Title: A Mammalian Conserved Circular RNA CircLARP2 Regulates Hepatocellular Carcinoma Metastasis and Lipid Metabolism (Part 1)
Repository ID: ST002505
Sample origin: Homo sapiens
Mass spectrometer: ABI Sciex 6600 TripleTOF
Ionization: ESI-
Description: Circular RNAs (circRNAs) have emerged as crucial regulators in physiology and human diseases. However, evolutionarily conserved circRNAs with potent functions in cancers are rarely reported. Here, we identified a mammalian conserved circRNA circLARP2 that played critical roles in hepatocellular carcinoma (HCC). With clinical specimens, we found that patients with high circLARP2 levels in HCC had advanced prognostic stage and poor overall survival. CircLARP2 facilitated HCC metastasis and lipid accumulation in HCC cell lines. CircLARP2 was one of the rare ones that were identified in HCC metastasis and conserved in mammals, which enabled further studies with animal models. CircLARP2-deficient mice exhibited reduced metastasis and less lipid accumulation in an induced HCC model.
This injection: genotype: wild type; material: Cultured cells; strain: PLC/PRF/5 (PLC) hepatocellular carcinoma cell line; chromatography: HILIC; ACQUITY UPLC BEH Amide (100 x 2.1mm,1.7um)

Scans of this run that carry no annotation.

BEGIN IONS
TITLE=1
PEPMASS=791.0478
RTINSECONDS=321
59.013 2
135.030 2
141.004 2
141.010 4
217.008 9
217.031 7
223.017 2
246.988 47
247.978 4
299.003 21
299.034 7
305.017 4
321.008 2
327.951 2
328.982 100
329.977 4
381.006 29
381.045 2
381.992 2
387.012 4
387.026 2
403.013 25
403.030 7
410.976 9
411.988 2
463.002 23
463.050 7
463.988 2
469.023 4
485.030 9
544.995 4
545.021 16
545.044 4
567.024 11
627.026 4
649.034 4
END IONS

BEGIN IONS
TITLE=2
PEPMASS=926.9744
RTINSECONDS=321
141.022 7
223.012 3
299.000 3
305.029 7
352.937 3
381.004 3
387.028 7
434.956 3
463.026 3
469.026 3
485.018 10
516.939 7
516.964 13
517.006 3
545.015 3
551.005 3
551.025 7
598.950 22
633.011 3
678.834 3
680.944 73
681.912 3
681.949 10
715.024 3
715.069 3
762.955 100
763.942 10
763.969 3
797.020 3
844.941 69
845.918 3
845.942 10
845.992 7
END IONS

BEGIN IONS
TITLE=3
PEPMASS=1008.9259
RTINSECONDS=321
141.015 3
516.955 3
598.926 11
598.957 10
633.018 3
680.948 42
681.978 3
760.524 3
762.948 62
763.945 3
763.977 3
844.860 3
844.954 100
845.938 3
846.000 3
926.948 70
927.932 3
END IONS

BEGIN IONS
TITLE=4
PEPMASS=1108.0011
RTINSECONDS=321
59.019 17
141.020 49
223.017 35
305.027 96
387.020 100
388.035 17
469.026 44
469.053 26
470.040 17
492.994 9
551.025 44
599.948 9
615.985 9
633.033 26
633.061 9
719.374 9
738.982 9
739.024 9
762.924 9
762.967 9
778.979 9
779.999 9
780.030 9
780.050 17
797.016 9
844.941 17
861.985 17
926.926 26
926.991 17
944.005 17
984.961 17
984.992 17
1008.954 44
1008.977 17
1066.980 17
1090.990 17
END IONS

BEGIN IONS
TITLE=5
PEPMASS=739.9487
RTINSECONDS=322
141.019 3
246.979 5
328.982 39
329.984 23
330.981 2
410.981 97
411.988 100
412.989 8
492.985 24
493.986 38
494.993 3
574.985 8
575.986 22
576.992 2
657.989 4
END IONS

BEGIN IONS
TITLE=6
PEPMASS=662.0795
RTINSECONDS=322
59.016 9
141.014 58
142.024 4
170.045 70
171.027 9
182.988 4
223.021 18
246.986 100
247.976 4
252.049 25
253.036 9
305.018 30
328.965 9
328.985 30
334.046 29
335.038 9
355.982 9
362.962 4
362.981 4
386.098 4
387.024 9
416.048 13
444.960 4
519.973 4
526.969 9
526.991 4
548.946 4
608.972 13
630.939 4
630.982 9
END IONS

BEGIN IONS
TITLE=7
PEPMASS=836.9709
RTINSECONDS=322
59.013 4
141.019 46
223.021 12
305.025 56
328.975 10
328.995 6
387.018 54
410.985 100
411.983 4
426.941 4
426.961 6
449.035 4
449.065 6
469.021 43
492.989 55
508.949 6
508.974 4
509.012 4
530.047 6
531.063 8
551.032 20
573.199 4
574.993 70
575.991 6
576.011 4
590.955 8
590.993 4
612.045 4
613.060 8
633.041 25
656.993 52
672.975 10
715.033 18
715.067 14
739.018 6
797.045 8
END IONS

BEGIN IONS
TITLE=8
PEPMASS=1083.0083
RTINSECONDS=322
141.017 13
223.021 10
305.020 39
387.024 51
410.977 10
469.027 34
492.986 10
551.022 64
574.986 16
633.030 43
656.989 26
672.964 13
672.986 10
715.033 44
739.003 63
739.996 13
754.971 35
755.017 13
755.971 10
797.018 46
820.989 100
822.008 13
836.924 10
836.973 47
837.042 10
859.056 10
879.042 35
902.995 96
904.013 13
918.976 69
961.046 22
961.072 16
985.016 30
985.056 13
1000.965 31
1043.031 24
END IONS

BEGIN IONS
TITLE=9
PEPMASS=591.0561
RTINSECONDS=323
59.016 11
141.019 100
142.022 7
181.003 4
181.016 11
223.019 33
246.986 11
263.009 18
263.027 11
284.053 4
284.065 4
285.053 4
305.030 38
305.062 4
327.003 4
328.980 15
329.998 4
345.021 18
367.051 4
367.075 4
387.021 7
387.040 7
387.057 4
410.962 4
411.008 4
469.024 4
561.278 4
END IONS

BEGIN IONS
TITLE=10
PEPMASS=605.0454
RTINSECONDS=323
59.012 57
141.019 100
142.017 14
154.993 14
196.060 57
196.070 14
223.007 14
223.021 100
246.977 29
246.990 14
263.011 29
263.027 14
277.033 43
278.056 14
284.041 14
305.000 14
305.018 43
328.980 43
345.000 14
359.046 43
359.056 29
360.066 29
410.982 43
411.988 14
413.990 14
434.936 14
441.035 14
598.948 14
END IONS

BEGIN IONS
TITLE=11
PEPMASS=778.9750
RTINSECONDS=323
59.013 20
141.019 100
277.040 20
286.966 20
305.010 20
328.980 60
328.995 20
368.967 40
370.018 20
410.985 80
411.008 20
450.976 100
492.979 60
493.007 60
493.023 20
532.975 100
533.008 40
533.985 20
574.979 20
598.951 20
614.986 100
680.953 20
696.952 20
697.004 40
762.953 40
END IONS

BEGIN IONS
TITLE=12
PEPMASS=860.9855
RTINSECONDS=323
141.017 75
223.015 25
305.025 25
410.982 50
450.955 25
471.065 25
492.961 25
532.953 50
532.988 50
574.976 50
575.013 50
598.948 25
614.958 50
614.989 75
656.975 25
657.000 25
680.982 25
696.981 100
697.011 25
844.947 50
END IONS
